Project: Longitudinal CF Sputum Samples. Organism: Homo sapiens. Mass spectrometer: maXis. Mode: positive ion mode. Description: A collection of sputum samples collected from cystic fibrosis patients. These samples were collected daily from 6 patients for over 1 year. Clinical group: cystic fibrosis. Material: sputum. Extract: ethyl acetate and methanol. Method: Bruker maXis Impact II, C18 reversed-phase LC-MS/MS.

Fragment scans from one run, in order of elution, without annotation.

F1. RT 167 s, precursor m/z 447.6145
Ion m/z	Relative intensity
70.059	8
81.028	5
84.075	5
86.092	5
102.050	6
129.099	12
136.059	100
137.056	5
152.054	68
153.051	5
216.089	10
240.133	5

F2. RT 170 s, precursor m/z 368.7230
Ion m/z	Relative intensity
70.061	48
84.041	6
84.076	27
101.104	8
110.067	16
114.094	7
119.046	6
127.084	6
129.099	100
130.104	6
136.074	14
141.100	8
147.111	8
159.111	9
169.095	10
217.084	6
226.156	24
227.152	6
244.165	23
280.164	6
313.189	7
325.191	6

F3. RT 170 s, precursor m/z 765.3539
Ion m/z	Relative intensity
81.028	6
129.098	6
136.058	9
244.128	21
297.118	13
298.127	6
314.146	5
341.182	100
342.184	11
425.180	14
522.227	7

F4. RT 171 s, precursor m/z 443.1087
Ion m/z	Relative intensity
70.060	19
81.028	18
84.039	14
84.076	25
86.094	10
110.069	9
112.045	8
129.102	13
130.084	7
132.103	6
135.027	16
136.059	76
143.113	6
147.072	6
152.055	100
153.057	11
161.059	7
175.131	7
179.095	7
215.135	16
216.093	6
250.083	6

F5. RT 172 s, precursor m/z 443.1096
Ion m/z	Relative intensity
70.062	15
81.028	10
84.075	9
110.068	13
113.066	8
127.048	5
129.062	7
129.100	33
130.048	6
130.105	7
135.026	10
136.059	62
152.055	100
153.048	5
159.071	6
166.084	6
183.081	6
187.110	7
216.085	9
235.106	6

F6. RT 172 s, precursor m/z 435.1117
Ion m/z	Relative intensity
70.060	12
81.030	7
84.080	4
88.034	4
98.056	4
110.069	11
112.083	4
116.069	7
127.050	5
127.080	6
129.102	8
136.058	100
137.062	15
143.118	4
159.089	4
169.070	3
187.141	5
201.124	3
212.099	3
216.086	7
244.135	4
254.157	3

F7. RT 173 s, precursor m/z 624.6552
Ion m/z	Relative intensity
393.974	8
415.971	4
455.988	3
477.990	9
540.006	25
558.014	7
622.031	100
623.034	16

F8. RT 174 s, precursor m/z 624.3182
Ion m/z	Relative intensity
393.970	3
415.973	3
455.988	3
475.996	5
477.995	6
540.008	15
558.018	6
622.030	100

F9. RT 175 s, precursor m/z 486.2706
Ion m/z	Relative intensity
70.060	54
84.076	10
98.057	23
102.053	10
110.065	16
126.052	40
127.084	100
129.100	42
147.077	11
155.079	85
167.117	23
186.124	26
195.110	19
200.141	11
240.134	9
244.131	36
252.130	12
283.177	51
312.180	13
380.232	77
381.236	17
477.282	10

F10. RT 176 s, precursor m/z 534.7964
Ion m/z	Relative intensity
70.060	38
84.076	7
98.056	19
110.068	7
126.052	30
127.083	89
129.099	28
155.079	100
167.117	17
186.122	10
195.111	21
226.118	7
244.130	38
252.134	15
283.179	22
312.185	8
360.707	9
380.230	34
381.234	14
477.287	15
478.287	8
526.300	11

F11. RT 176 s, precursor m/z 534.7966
Ion m/z	Relative intensity
70.059	41
98.055	14
126.052	36
127.084	66
128.086	8
129.100	23
147.073	8
155.079	100
156.083	9
167.116	13
186.123	14
195.112	21
226.118	9
244.129	34
252.134	20
283.176	32
312.178	10
360.708	7
380.229	48
381.235	8
477.284	16
526.297	12

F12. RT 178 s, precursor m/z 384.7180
Ion m/z	Relative intensity
70.060	55
72.076	9
84.039	32
84.075	21
85.044	9
102.051	29
110.068	17
129.099	30
141.100	9
147.111	28
155.080	27
173.091	21
183.071	8
183.111	14
183.147	37
184.150	9
211.144	29
226.156	16
244.165	100
245.166	13
325.189	23
341.182	10

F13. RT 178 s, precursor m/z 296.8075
Ion m/z	Relative intensity
70.060	9
84.076	19
86.092	16
91.049	12
110.067	51
112.084	6
117.053	9
119.045	13
129.101	14
130.063	20
132.077	28
136.072	100
137.082	7
142.064	10
144.074	11
159.087	15
170.058	48
171.060	7
197.099	8
225.096	7
237.109	6
267.114	10

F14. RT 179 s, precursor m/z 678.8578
Ion m/z	Relative intensity
70.060	15
110.068	67
127.085	18
129.100	8
155.080	17
157.095	6
185.090	9
213.086	17
226.119	6
235.111	6
244.132	7
283.141	6
314.137	6
320.172	27
332.147	44
333.148	8
348.168	100
349.167	16
380.230	7
451.190	9
469.201	8
560.248	6

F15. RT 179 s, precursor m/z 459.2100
Ion m/z	Relative intensity
70.059	15
72.075	15
84.038	10
84.077	6
86.090	6
102.050	14
110.067	14
116.067	48
129.100	15
136.073	7
181.060	21
187.072	6
197.127	5
199.072	37
200.074	5
213.086	10
217.082	69
227.065	35
235.119	6
245.076	100
246.080	8
284.129	6

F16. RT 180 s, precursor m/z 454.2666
Ion m/z	Relative intensity
70.061	17
84.041	6
84.077	28
110.069	21
112.084	7
116.068	18
120.076	22
127.085	6
129.099	100
130.045	11
130.083	7
147.113	7
183.112	16
185.087	10
207.110	17
208.115	9
213.115	7
227.105	11
244.163	9
335.143	7
357.219	6
454.272	13

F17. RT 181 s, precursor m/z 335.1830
Ion m/z	Relative intensity
70.061	7
72.076	7
74.055	11
84.076	6
102.050	13
110.068	15
116.067	5
120.063	16
124.085	13
129.098	7
180.075	14
209.104	17
235.117	20
237.098	9
253.130	14
263.113	33
264.097	13
281.125	100
282.127	14
292.138	9
294.192	5
320.136	14

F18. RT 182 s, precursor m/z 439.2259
Ion m/z	Relative intensity
70.060	33
72.076	41
84.040	11
84.077	8
110.068	100
111.072	7
129.099	9
143.115	30
162.101	13
199.107	25
215.138	46
221.104	20
227.101	27
235.117	13
239.115	11
249.099	14
267.111	10
354.175	12
356.145	17
378.143	11
396.152	14
424.146	11

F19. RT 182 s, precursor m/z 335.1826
Ion m/z	Relative intensity
72.076	31
84.041	10
84.076	14
86.092	13
102.053	18
110.067	22
120.064	23
124.082	36
129.098	18
136.073	11
180.076	22
190.095	11
208.105	10
209.101	19
235.119	35
237.097	18
253.129	17
263.115	41
264.102	28
281.124	100
282.128	24
320.136	36

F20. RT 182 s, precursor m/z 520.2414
Ion m/z	Relative intensity
70.061	6
84.077	28
86.093	6
102.051	14
110.068	12
120.078	100
121.080	7
129.063	5
129.099	46
130.083	37
132.100	6
147.111	38
148.113	4
181.060	6
197.126	6
227.068	6
231.096	5
241.080	5
276.171	7
294.182	32
295.189	7
520.242	34

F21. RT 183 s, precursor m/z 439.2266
Ion m/z	Relative intensity
70.060	33
72.076	23
84.076	16
102.052	12
110.068	100
120.077	16
129.098	31
136.078	10
143.116	33
156.073	14
171.110	14
199.107	18
215.140	45
221.105	11
227.101	16
267.108	25
354.165	9
354.670	9
356.148	24
378.147	10
396.150	10
424.146	12

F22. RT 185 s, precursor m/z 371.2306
Ion m/z	Relative intensity
70.060	7
84.042	6
84.077	21
86.074	4
86.092	15
110.071	6
112.083	5
120.073	7
129.099	100
130.102	6
136.072	7
139.082	5
197.128	4
222.124	8
223.105	4
240.133	19
241.126	5
258.148	10
297.185	5
357.208	4
371.229	7

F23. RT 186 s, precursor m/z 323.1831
Ion m/z	Relative intensity
70.060	17
72.076	23
84.040	39
86.092	45
102.051	25
110.068	34
112.082	22
115.083	23
129.063	9
129.099	18
185.102	16
197.127	9
209.090	9
226.116	9
227.100	14
240.143	23
241.131	12
251.111	18
268.142	44
269.124	100
270.130	12
286.152	56

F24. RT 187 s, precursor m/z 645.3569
Ion m/z	Relative intensity
70.060	13
87.051	8
102.052	15
110.066	7
115.084	18
133.059	14
185.096	7
197.126	15
225.123	7
226.115	17
245.072	11
251.117	7
269.128	12
273.115	22
275.126	7
290.147	7
354.170	18
380.157	7
398.169	8
546.294	12
627.351	7
645.357	100

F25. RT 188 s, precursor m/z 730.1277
Ion m/z	Relative intensity
70.060	48
98.057	31
110.067	10
115.084	13
126.051	18
127.083	59
129.099	17
130.047	11
147.077	26
155.080	80
167.118	10
185.089	10
195.112	20
244.129	100
245.131	18
252.133	25
283.133	10
283.181	20
331.163	20
380.230	27
477.280	12
496.264	11

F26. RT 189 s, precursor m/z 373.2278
Ion m/z	Relative intensity
84.076	58
86.092	36
88.035	7
101.102	4
129.100	100
130.103	10
132.101	4
141.100	11
147.112	5
156.100	17
183.109	4
184.096	5
201.122	48
202.124	4
240.134	22
241.134	5
243.170	7
258.145	5
260.199	20
286.145	4
315.714	3
371.226	5

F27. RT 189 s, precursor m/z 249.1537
Ion m/z	Relative intensity
84.039	9
84.076	96
85.035	16
86.093	38
88.036	5
96.079	7
110.020	7
113.103	6
124.035	5
129.100	100
130.104	8
139.085	11
141.100	14
156.101	10
166.083	5
177.106	6
201.126	5
222.121	6
223.108	6
240.137	16
241.120	7
243.169	6

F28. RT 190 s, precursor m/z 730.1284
Ion m/z	Relative intensity
70.061	21
84.040	10
98.056	9
101.068	11
126.052	13
127.083	33
129.098	12
147.074	24
155.078	50
157.098	12
186.086	11
195.112	11
226.119	9
244.129	100
252.134	11
266.119	10
283.175	17
323.173	11
331.158	15
349.182	9
380.227	23
477.288	10

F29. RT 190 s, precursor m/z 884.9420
Ion m/z	Relative intensity
70.060	25
126.050	10
129.100	13
147.076	21
155.079	15
226.119	14
244.129	100
245.132	14
283.143	12
283.180	12
331.162	15
335.152	11
339.146	11
363.142	13
380.203	14
380.231	17
387.172	23
387.674	13
477.281	13
491.201	13
676.284	39
677.279	13

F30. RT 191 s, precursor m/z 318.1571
Ion m/z	Relative intensity
84.041	10
84.076	38
86.091	9
88.034	14
102.051	17
110.067	15
116.068	20
120.078	23
129.100	100
136.037	17
157.059	8
171.076	9
181.060	10
182.044	6
186.091	10
201.113	9
217.081	7
231.114	7
241.137	7
244.165	14
276.168	6
311.108	6
